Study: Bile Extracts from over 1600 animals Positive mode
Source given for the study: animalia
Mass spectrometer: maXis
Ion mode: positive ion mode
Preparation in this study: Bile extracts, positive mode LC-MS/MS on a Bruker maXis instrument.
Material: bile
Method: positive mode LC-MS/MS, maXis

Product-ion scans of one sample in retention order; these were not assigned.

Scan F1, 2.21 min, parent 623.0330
s over 25%: [393.9691, 475.9940, 477.9876, 540.0053, 558.0173, 623.0327]
m 5 to 25%: [331.9528, 413.9773, 415.9699, 455.9870]

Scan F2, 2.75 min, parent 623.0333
s over 25%: [393.9685, 477.9882, 540.0065, 558.0152, 623.0330]
m 5 to 25%: [413.9759, 415.9729, 455.9872, 475.9916, 541.0082]

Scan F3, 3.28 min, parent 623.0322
s over 25%: [477.9896, 540.0060, 558.0173, 623.0328]
m 5 to 25%: [331.9543, 393.9699, 413.9747, 415.9710, 455.9886, 475.9929]

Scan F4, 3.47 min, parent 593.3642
s over 25%: [155.0807, 211.1477, 268.1673, 383.2322]
m 5 to 25%: [156.0843, 183.1436, 240.1690, 269.1694, 365.2216, 384.2348]

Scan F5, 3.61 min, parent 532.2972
s over 25%: [126.0204, 208.0630, 335.2335, 336.2381, 460.2443]
m 5 to 25%: [211.1489, 225.1627, 252.1872, 253.1577, 353.2460]

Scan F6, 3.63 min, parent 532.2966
s over 25%: [208.0640, 209.1330, 211.1451, 335.2383, 336.2377, 460.2543]
m 5 to 25%: [126.0145, 227.1372, 253.1556, 267.1705]

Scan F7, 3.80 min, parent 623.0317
s over 25%: [393.9693, 477.9891, 540.0067, 558.0161, 623.0322]
m 5 to 25%: [331.9533, 413.9757, 415.9746, 455.9865, 475.9922]

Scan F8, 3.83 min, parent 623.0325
s over 25%: [393.9703, 477.9875, 540.0069, 558.0170, 623.0325]
m 5 to 25%: [331.9535, 413.9756, 415.9697, 455.9866, 475.9926]

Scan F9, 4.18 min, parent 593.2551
s over 25%: [570.2424, 571.2457]
m 5 to 25%: [337.2371, 534.2210, 552.2324, 553.2211, 571.1429, 572.2463, 588.2465, 593.2606]

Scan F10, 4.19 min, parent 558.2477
s over 25%: [558.2399]
m 5 to 25%: [95.0555, 127.0887, 148.0142, 299.2124, 475.1923, 504.2075, 522.2357, 524.1866, 553.2229]

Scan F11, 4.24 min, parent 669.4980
s over 25%: [185.1616, 199.1448, 199.1800, 213.1600, 227.1744, 326.2446, 340.2446, 622.0295]
m 5 to 25%: [312.2226, 439.2993]

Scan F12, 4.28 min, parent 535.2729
s over 25%: [148.0030, 208.0634, 337.2511, 413.2639, 462.2658, 463.2675, 484.2465, 500.2121, 502.2574, 518.2250]

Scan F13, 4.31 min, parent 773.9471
s over 25%: [337.2510, 462.2652, 463.2700, 516.2977]
m 5 to 25%: [208.0635, 464.2669, 480.2763, 498.2880, 499.2920, 517.3007]

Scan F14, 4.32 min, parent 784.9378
s over 25%: [462.2659, 463.2717, 516.2992, 538.2805, 539.2840]
m 5 to 25%: [208.0630, 337.2513, 480.2738, 498.2881, 520.2700]

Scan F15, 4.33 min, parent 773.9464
s over 25%: [337.2516, 462.2657, 463.2683, 516.2971]
m 5 to 25%: [208.0638, 464.2665, 480.2753, 498.2880, 499.2882, 517.3015]

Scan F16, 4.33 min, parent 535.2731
s over 25%: [148.0039, 208.0633, 337.2508, 413.2643, 462.2680, 463.2672, 484.2474, 500.2132, 502.2604, 518.2241]

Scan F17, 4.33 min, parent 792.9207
s over 25%: [208.0635, 462.2664, 463.2664, 538.2824]
m 5 to 25%: [337.2508, 480.2758, 498.2880, 500.2146, 516.3018, 560.2640]

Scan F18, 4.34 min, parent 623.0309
s over 25%: [393.9694, 475.9940, 477.9909, 540.0056, 558.0165, 623.0316]
m 5 to 25%: [331.9514, 413.9747, 415.9742, 455.9851]

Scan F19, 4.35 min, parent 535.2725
s over 25%: [148.0022, 208.0630, 337.2507, 413.2646, 431.2751, 462.2680, 484.2488, 500.2128, 502.2589, 518.2289]

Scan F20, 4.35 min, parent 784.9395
s over 25%: [462.2644, 463.2688, 516.2989, 538.2801]
m 5 to 25%: [208.0614, 337.2521, 480.2722, 498.2831, 520.2676, 539.2844]

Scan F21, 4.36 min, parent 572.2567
s over 25%: [516.1854, 554.2379, 572.2595]
m 5 to 25%: [516.1302, 517.1744, 519.1802, 534.1701, 534.2071, 536.2305, 555.2530]

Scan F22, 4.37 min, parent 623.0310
s over 25%: [475.9949, 477.9894, 540.0071, 558.0171, 623.0338]
m 5 to 25%: [331.9547, 393.9692, 413.9761, 415.9714, 455.9875]

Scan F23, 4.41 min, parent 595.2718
s over 25%: [554.2427, 572.2579, 573.2607]
m 5 to 25%: [518.2194, 519.2182, 536.2327, 555.2567, 556.2494, 574.2538, 590.2657]

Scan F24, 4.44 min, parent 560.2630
s over 25%: [560.2629]
m 5 to 25%: [242.0052, 295.2393, 522.2119, 524.2407, 525.2345, 538.2275]
w up to 5%: [504.2242, 506.2431, 526.2477]

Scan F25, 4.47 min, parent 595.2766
s over 25%: [554.2397, 572.2579]
m 5 to 25%: [518.2202, 536.2320, 555.2546, 572.1754, 573.1887, 573.2574, 574.2636, 590.2422]

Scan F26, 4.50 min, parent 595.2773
s over 25%: [554.2473, 572.2568, 573.2659, 574.2599]
m 5 to 25%: [518.2289, 536.2323, 554.1824, 555.2493, 572.1757, 590.2536]

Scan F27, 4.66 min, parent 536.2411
s over 25%: [502.2352, 520.2398]
m 5 to 25%: [148.0038, 339.2569, 484.2108, 486.2684, 503.2272, 518.2070, 521.2404, 536.2368]

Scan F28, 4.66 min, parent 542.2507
s over 25%: [521.2446, 538.2585, 539.2538, 540.2487]
m 5 to 25%: [503.2375, 504.2204, 504.2430, 522.2362, 526.2606, 542.2571]

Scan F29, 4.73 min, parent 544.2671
s over 25%: [544.2667]
m 5 to 25%: [526.2492, 542.2579]
w up to 5%: [152.0531, 157.0822, 208.0637, 480.4921, 501.1307, 526.1703, 538.2538]

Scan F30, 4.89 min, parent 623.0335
s over 25%: [477.9878, 540.0062, 558.0192, 623.0319]
m 5 to 25%: [331.9551, 393.9691, 413.9748, 415.9716, 455.9859, 475.9945]

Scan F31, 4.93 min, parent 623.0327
s over 25%: [477.9907, 540.0078, 558.0157, 623.0327]
m 5 to 25%: [393.9701, 413.9766, 415.9736, 455.9890, 475.9938, 541.0143]

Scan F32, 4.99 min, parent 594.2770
s over 25%: [576.2720, 594.2745]
m 5 to 25%: [558.2322, 558.2825, 572.2391, 577.2682, 578.2790]
w up to 5%: [558.1737, 578.1918, 578.2309]

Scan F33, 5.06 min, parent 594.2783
s over 25%: [594.2780]
m 5 to 25%: [558.2614, 576.2627, 577.2780]
w up to 5%: [148.0042, 383.3181, 462.2332, 554.2626, 559.2598, 578.2553]

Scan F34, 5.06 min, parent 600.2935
s over 25%: [600.2947]
m 5 to 25%: [298.0280, 598.2704]
w up to 5%: [148.0047, 195.9266, 195.9731, 197.1183, 253.2003, 594.2550, 597.2751]

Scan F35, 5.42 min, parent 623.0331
s over 25%: [477.9880, 540.0077, 558.0158, 623.0310]
m 5 to 25%: [331.9551, 393.9720, 413.9773, 415.9696, 455.9868, 475.9957]

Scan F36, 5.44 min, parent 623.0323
s over 25%: [475.9924, 477.9888, 540.0052, 558.0178, 623.0330]
m 5 to 25%: [331.9533, 393.9687, 413.9790, 415.9736, 455.9852]

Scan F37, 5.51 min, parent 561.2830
s over 25%: [142.9371, 561.2772]
m 5 to 25%: [441.3321]
w up to 5%: [111.1129, 142.8826, 299.1978, 365.3112, 441.2580, 558.2465, 559.2781]

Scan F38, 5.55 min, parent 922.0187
s over 25%: [922.0092]
w up to 5%: [305.1523, 717.2080, 789.9879]

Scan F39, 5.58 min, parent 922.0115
s over 25%: [922.0113]
w up to 5%: [164.9313, 367.1777, 396.3259, 413.2149, 565.9883, 789.9125]

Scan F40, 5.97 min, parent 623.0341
s over 25%: [475.9937, 477.9905, 540.0065, 558.0160, 623.0319]
m 5 to 25%: [331.9531, 393.9718, 413.9784, 415.9684, 455.9872]

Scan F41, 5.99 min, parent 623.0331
s over 25%: [393.9708, 477.9856, 540.0071, 558.0140, 623.0297]
m 5 to 25%: [331.9502, 413.9773, 415.9695, 455.9825, 475.9905]

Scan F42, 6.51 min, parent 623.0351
s over 25%: [393.9699, 475.9945, 477.9864, 540.0060, 558.0167, 623.0333]
m 5 to 25%: [331.9515, 415.9746, 455.9853, 541.0100]

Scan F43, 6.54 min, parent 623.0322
s over 25%: [477.9903, 540.0074, 558.0168, 623.0319]
m 5 to 25%: [331.9527, 393.9725, 413.9773, 415.9712, 455.9851, 475.9919]

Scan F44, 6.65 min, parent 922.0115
s over 25%: [301.1395, 922.0071]
w up to 5%: [140.0561, 184.0727, 228.1085, 644.0263]

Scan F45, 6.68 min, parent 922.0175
s over 25%: [301.1418, 922.0113]
m 5 to 25%: [302.1162, 302.1424]
w up to 5%: [104.1039, 216.9262, 386.8676, 481.9830, 563.2080, 677.9343]

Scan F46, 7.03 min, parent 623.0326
s over 25%: [477.9868, 540.0045, 558.0136, 623.0353]
m 5 to 25%: [393.9641, 413.9787, 415.9678, 455.9841, 475.9932, 541.0101]

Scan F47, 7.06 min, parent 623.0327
s over 25%: [477.9878, 540.0080, 558.0200, 623.0322]
m 5 to 25%: [393.9703, 413.9769, 415.9747, 455.9898, 475.9874, 541.0106]

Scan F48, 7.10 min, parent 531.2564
s over 25%: [97.0926, 198.9684, 319.0938, 375.1155]

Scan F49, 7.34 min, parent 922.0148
s over 25%: [922.0202]
m 5 to 25%: [146.9835, 216.9282, 301.1354, 351.1931, 498.1756, 643.9598]

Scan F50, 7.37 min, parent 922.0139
s over 25%: [922.0102]
m 5 to 25%: [158.9635, 200.9595, 296.8721, 301.1355, 375.2162, 439.1453, 644.0029, 666.4720, 808.5620]

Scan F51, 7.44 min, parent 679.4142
s over 25%: [679.4169]
w up to 5%: [161.1021, 184.0760, 216.9215, 267.1233, 349.2047, 401.2238, 411.1499, 677.4131, 677.4534]

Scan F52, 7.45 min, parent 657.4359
s over 25%: [267.1215, 323.1810, 324.1934]
m 5 to 25%: [149.0612, 163.1112, 219.1732, 415.1387, 415.1798, 433.1966, 471.2329]

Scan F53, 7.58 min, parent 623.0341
s over 25%: [393.9733, 475.9970, 477.9905, 540.0057, 558.0187, 623.0335]
m 5 to 25%: [331.9562, 413.9724, 415.9685, 455.9897]

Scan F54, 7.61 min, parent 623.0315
s over 25%: [475.9923, 477.9887, 540.0034, 558.0119, 623.0308]
m 5 to 25%: [393.9716, 413.9734, 415.9772, 455.9884, 541.0058]

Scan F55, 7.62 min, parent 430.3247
s over 25%: [120.0799, 166.0876]
m 5 to 25%: [121.0816]
w up to 5%: [103.0534, 107.0414, 107.0816, 149.0600, 158.9643, 167.0961, 428.3322]

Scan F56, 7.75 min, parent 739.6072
s over 25%: [381.2924]
m 5 to 25%: [184.0739, 382.2972, 383.2921, 600.4968]
w up to 5%: [185.0754, 198.8626, 216.9283, 313.2690, 599.4906]

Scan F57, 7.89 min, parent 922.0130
s over 25%: [922.0103]
m 5 to 25%: [146.9804, 184.0793, 200.9516, 216.9217, 301.1041, 301.1336, 315.0482, 452.7814, 504.1452]

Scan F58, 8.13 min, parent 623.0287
s over 25%: [393.9677, 475.9923, 477.9902, 540.0080, 558.0162, 623.0328]
m 5 to 25%: [331.9563, 413.9742, 455.9840, 541.0096]

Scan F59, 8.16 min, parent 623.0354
s over 25%: [393.9724, 477.9934, 540.0032, 558.0129, 623.0301]
m 5 to 25%: [413.9753, 415.9669, 455.9865, 475.9853, 541.0072]

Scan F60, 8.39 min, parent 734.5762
s over 25%: [184.0718]
m 5 to 25%: [158.9617, 185.0823, 200.9536, 216.9164, 226.9503, 270.9720, 326.8895, 342.8568, 394.8971]

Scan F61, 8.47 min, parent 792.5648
s over 25%: [184.0747, 651.5374]
m 5 to 25%: [175.0281, 185.0698, 186.0728, 200.9531, 216.9211, 226.9502, 341.3144, 652.5339]

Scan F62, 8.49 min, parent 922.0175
s over 25%: [200.9527, 226.9514, 922.0098]
m 5 to 25%: [135.0005, 158.9628, 216.9076, 216.9296, 332.8418, 789.9355, 808.5818]

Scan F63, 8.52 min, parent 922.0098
s over 25%: [922.0179]
m 5 to 25%: [158.9670, 200.9548, 206.8941, 226.9397, 270.9754, 301.1387, 378.9172, 441.3038, 808.5947]

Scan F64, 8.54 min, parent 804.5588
s over 25%: [146.9807, 184.0719]
m 5 to 25%: [200.9519, 226.9436, 621.4926, 625.5007, 625.5284, 745.4683, 746.4771, 749.5327]

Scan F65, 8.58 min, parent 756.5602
s over 25%: [184.0725]
m 5 to 25%: [146.9758, 184.0337, 216.9210, 226.9526]
w up to 5%: [158.9599, 218.9146, 239.2373, 573.4764, 697.4659]

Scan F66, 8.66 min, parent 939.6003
s over 25%: [939.5977]
w up to 5%: [146.9811, 158.9646, 190.9275, 200.9516, 216.9274, 226.9580, 661.4031, 937.4850, 937.5804]

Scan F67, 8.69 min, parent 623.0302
s over 25%: [477.9875, 540.0073, 623.0326]
m 5 to 25%: [331.9532, 393.9706, 413.9740, 415.9701, 455.9840, 475.9888, 558.0093]

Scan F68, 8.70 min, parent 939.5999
s over 25%: [937.5777, 939.5964]
m 5 to 25%: [200.9543, 216.9250, 226.9516, 937.4372]
w up to 5%: [326.8982, 336.9274, 420.8838, 812.5243]

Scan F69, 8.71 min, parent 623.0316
s over 25%: [393.9717, 455.9865, 475.9892, 477.9843, 540.0021, 558.0170, 623.0231]
m 5 to 25%: [351.9618, 413.9765, 415.9699]

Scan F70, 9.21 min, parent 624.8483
s over 25%: [622.0291]
m 5 to 25%: [158.9641, 216.9214, 226.9501, 413.9814, 477.9888, 540.0029, 558.0215, 623.0327]
w up to 5%: [393.9732]

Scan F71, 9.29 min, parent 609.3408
s over 25%: [158.9612, 200.9504, 216.9203, 218.9120, 226.9504, 283.2640, 607.3200]
m 5 to 25%: [135.0012, 208.8808, 336.9259]

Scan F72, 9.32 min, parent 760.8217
s over 25%: [184.0720, 216.9195, 226.9504]
m 5 to 25%: [158.9653, 200.9559, 216.8820, 227.9555, 286.0418, 352.8901, 362.9148]

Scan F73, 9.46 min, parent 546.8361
s over 25%: [158.9619, 193.0103, 216.9213, 218.9195, 226.9519, 305.1437]
m 5 to 25%: [206.8957, 216.8904, 305.0914, 544.4731]

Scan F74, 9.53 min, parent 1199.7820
s over 25%: [1199.7755]
m 5 to 25%: [1197.7683]
w up to 5%: [133.0951, 216.9186, 731.4047, 795.5361, 1197.3103, 1197.8523, 1198.0105]

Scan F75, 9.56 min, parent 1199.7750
s over 25%: [1199.7760]
m 5 to 25%: [226.9508]
w up to 5%: [176.0564, 216.9306, 326.8880, 352.8954, 444.7893, 462.8790, 546.8290, 1197.7745]

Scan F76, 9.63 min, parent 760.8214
s over 25%: [158.9686, 216.9201, 218.9155, 226.9485]
m 5 to 25%: [184.0715, 223.0599, 294.9284, 299.0685, 352.8979, 362.9120]

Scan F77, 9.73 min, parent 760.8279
s over 25%: [216.9213, 226.9507]
m 5 to 25%: [158.9635, 184.0697, 200.9546, 218.9183, 284.9066, 294.9346, 352.8938, 420.8871]

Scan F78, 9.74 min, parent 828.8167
s over 25%: [216.9223, 218.9184, 226.9527, 352.8942]
m 5 to 25%: [158.9655, 200.9501, 354.8811, 362.9182, 420.8858, 422.8808]

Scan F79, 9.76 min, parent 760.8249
s over 25%: [216.9220, 226.9503]
m 5 to 25%: [158.9641, 184.0719, 200.9514, 218.9196, 227.9500, 294.9449, 352.8956, 420.8771]

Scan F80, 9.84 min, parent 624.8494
s over 25%: [216.9180, 226.9496, 622.0306]
m 5 to 25%: [158.9639, 218.9187, 455.9954, 477.9888, 540.0059, 621.9534, 623.0320]

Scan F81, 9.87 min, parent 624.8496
s over 25%: [158.9623, 216.9231, 226.9486, 622.0320]
m 5 to 25%: [218.9254, 393.9701, 477.9868, 539.9979, 558.0118, 623.0380]

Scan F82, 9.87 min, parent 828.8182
s over 25%: [166.0951, 216.9236, 226.9505, 352.8958]
m 5 to 25%: [124.0835, 158.9579, 218.9138, 354.8878, 420.8674, 685.4391]

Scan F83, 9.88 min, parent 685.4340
s over 25%: [685.4341]

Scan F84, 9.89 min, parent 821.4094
s over 25%: [685.4332, 686.4427]
m 5 to 25%: [157.0878, 158.9595, 216.9213, 226.9531, 685.2761, 687.4288]
w up to 5%: [362.9271, 478.8397]

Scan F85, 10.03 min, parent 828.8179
s over 25%: [216.9236, 226.9545]
m 5 to 25%: [158.9655, 218.9171, 284.9123, 352.8914, 362.9321, 420.8874, 422.8887, 430.9248]

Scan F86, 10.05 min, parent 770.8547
s over 25%: [226.9519]
m 5 to 25%: [158.9663, 216.9247, 294.9430, 362.9272, 430.9053, 430.9262]
w up to 5%: [241.0697, 312.0366, 363.9338]

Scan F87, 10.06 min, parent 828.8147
s over 25%: [216.9205, 226.9509]
m 5 to 25%: [158.9629, 218.9184, 226.9067, 284.9016, 294.9416, 352.8936, 362.9291, 420.8711]

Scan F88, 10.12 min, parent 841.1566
s over 25%: [226.9523]
m 5 to 25%: [158.9641, 216.9251, 294.9361, 362.9222, 430.9216, 839.1600]
w up to 5%: [200.9466, 218.9112, 839.0692]

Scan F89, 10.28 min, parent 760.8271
s over 25%: [158.9618, 216.9225, 226.9514]
m 5 to 25%: [218.9133, 280.9937, 284.8774, 284.9038, 352.8989, 354.8992, 420.8544]

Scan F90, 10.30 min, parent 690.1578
s over 25%: [226.9524, 690.1590]
m 5 to 25%: [158.9646, 216.9231, 241.0822, 357.0675, 359.0216, 361.0200, 362.0275, 432.0862]

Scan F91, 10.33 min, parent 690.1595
s over 25%: [226.9499, 690.1577]
m 5 to 25%: [158.9624, 216.9231, 225.0477, 227.0398, 239.0947, 360.0240, 361.0255, 362.0266]

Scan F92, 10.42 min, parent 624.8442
s over 25%: [158.9672, 216.9212, 218.9192, 226.9514, 622.0195]
m 5 to 25%: [200.9492, 393.9660, 478.0059, 539.9872, 623.0122]

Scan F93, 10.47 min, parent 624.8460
s over 25%: [158.9640, 216.9219, 226.9489, 622.0300, 623.0331]
m 5 to 25%: [218.9030, 539.9565, 540.0120, 558.0255, 621.9547]

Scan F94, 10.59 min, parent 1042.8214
s over 25%: [226.9502, 362.9223, 430.9114]
m 5 to 25%: [158.9561, 158.9720, 270.9737, 294.9338, 498.8866, 566.8795, 634.8944]

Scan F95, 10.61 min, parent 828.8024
s over 25%: [216.9180, 226.9525]
m 5 to 25%: [158.9603, 218.9157, 294.9438, 352.8921, 354.8878, 362.9333, 420.8731, 430.8943]

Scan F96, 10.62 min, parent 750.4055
s over 25%: [709.3802, 710.3806, 711.3771]
m 5 to 25%: [216.9217, 226.9531, 712.3840]
w up to 5%: [158.9688, 270.9674, 693.3423, 709.2111]

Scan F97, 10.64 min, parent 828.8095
s over 25%: [158.9644, 216.9231, 226.9505, 352.8974]
m 5 to 25%: [218.9138, 294.9384, 354.9032, 362.9281, 420.8799, 488.8690]

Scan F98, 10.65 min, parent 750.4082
s over 25%: [709.3802, 710.3815, 711.3808]
m 5 to 25%: [693.3420, 712.3849]
w up to 5%: [158.9655, 216.9247, 226.9513, 709.1797, 750.4089]

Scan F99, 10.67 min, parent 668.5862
s over 25%: [158.9643, 200.9567, 226.9518, 311.2900]
m 5 to 25%: [135.0001, 204.0641, 270.9679, 312.2917, 329.0001, 485.3594]

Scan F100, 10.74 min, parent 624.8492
s over 25%: [158.9628, 216.9178, 226.9495, 622.0314]
m 5 to 25%: [218.9151, 393.9747, 477.9834, 540.0073, 622.9451, 623.0268]

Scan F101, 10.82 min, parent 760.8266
s over 25%: [158.9632, 216.9238, 226.9510]
m 5 to 25%: [200.9480, 218.9168, 336.9267, 352.8894, 354.8875, 362.9263, 420.8820]

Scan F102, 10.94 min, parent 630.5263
s over 25%: [158.9614, 226.9507, 574.4670]
m 5 to 25%: [226.8494, 270.9669, 294.9441, 354.8951, 362.9264, 575.4409, 630.5174]

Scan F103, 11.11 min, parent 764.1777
s over 25%: [764.1829]
m 5 to 25%: [167.0535, 216.9229, 226.9522, 241.0909, 299.0603, 300.0591, 301.0580, 359.0297, 361.0295]

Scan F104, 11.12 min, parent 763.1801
s over 25%: [763.1813]
m 5 to 25%: [167.0529, 226.9498, 239.0952, 299.0582, 300.0614, 301.0590, 359.0281, 360.0312, 361.0277]

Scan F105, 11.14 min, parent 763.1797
s over 25%: [226.9507, 763.1752]
m 5 to 25%: [158.9627, 167.0560, 239.0926, 240.0954, 299.0585, 300.0597, 301.0588, 359.0233]

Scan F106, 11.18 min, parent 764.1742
s over 25%: [216.9219, 226.9505, 764.1755]
m 5 to 25%: [158.9605, 167.0533, 168.0588, 218.9271, 226.9099, 239.0892, 270.9783]

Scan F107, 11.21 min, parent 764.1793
s over 25%: [158.9648, 216.9260, 226.9511, 764.1726]
m 5 to 25%: [135.0018, 225.0428, 239.0858, 286.0394, 352.9045, 430.9029]

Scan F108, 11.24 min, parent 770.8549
s over 25%: [226.9512]
m 5 to 25%: [158.9649, 294.9403, 362.9231, 430.9156]
w up to 5%: [227.9504, 228.9606]

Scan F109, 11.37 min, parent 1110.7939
s over 25%: [226.9504, 362.9224, 430.9064, 498.8892, 566.8728]
m 5 to 25%: [294.9415, 634.8344, 634.8730, 702.8574, 770.8241]

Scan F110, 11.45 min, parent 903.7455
s over 25%: [226.9520, 362.9211]
m 5 to 25%: [158.9652, 216.9249, 226.9152, 294.9334, 430.8622, 430.8962, 430.9188, 621.4850]

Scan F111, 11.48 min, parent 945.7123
s over 25%: [226.9502, 877.7234, 878.6461, 878.7277]
m 5 to 25%: [158.9576, 597.4844, 670.6089, 879.6193, 879.7104, 879.7592]

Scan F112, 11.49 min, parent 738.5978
s over 25%: [670.6085, 671.6015]
m 5 to 25%: [226.9488, 270.9659, 531.3568, 670.4704, 672.5914]
w up to 5%: [176.0647, 226.9213, 240.9656]

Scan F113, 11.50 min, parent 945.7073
s over 25%: [226.9491, 877.7280, 878.7363]
m 5 to 25%: [158.9659, 575.4989, 597.4808, 621.4869, 877.5892, 878.6423, 879.7323]

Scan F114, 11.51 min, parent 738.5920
s over 25%: [670.6185, 671.6103]
m 5 to 25%: [158.9297, 158.9625, 226.9500, 270.9808, 670.4703, 671.5349, 672.6089]

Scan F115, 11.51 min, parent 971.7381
s over 25%: [226.9495, 903.6911, 903.7426, 904.7567]
m 5 to 25%: [294.9411, 430.9272, 601.5250, 903.6293, 904.6970, 905.7616]

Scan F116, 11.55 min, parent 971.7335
s over 25%: [903.7469, 904.7569]
m 5 to 25%: [226.9450, 362.9131, 601.5203, 621.4915, 622.4883, 903.5519, 903.6182, 905.7416]

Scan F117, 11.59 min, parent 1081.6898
s over 25%: [158.9631, 226.9489]
m 5 to 25%: [877.7113, 877.7664, 878.7234]
w up to 5%: [227.9540, 228.9493, 879.7960, 903.7617]

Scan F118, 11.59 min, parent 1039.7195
s over 25%: [903.7328, 904.7351]
m 5 to 25%: [226.9556, 599.5194, 601.5191, 623.4802, 624.5167, 903.6150, 905.7041, 905.7643]
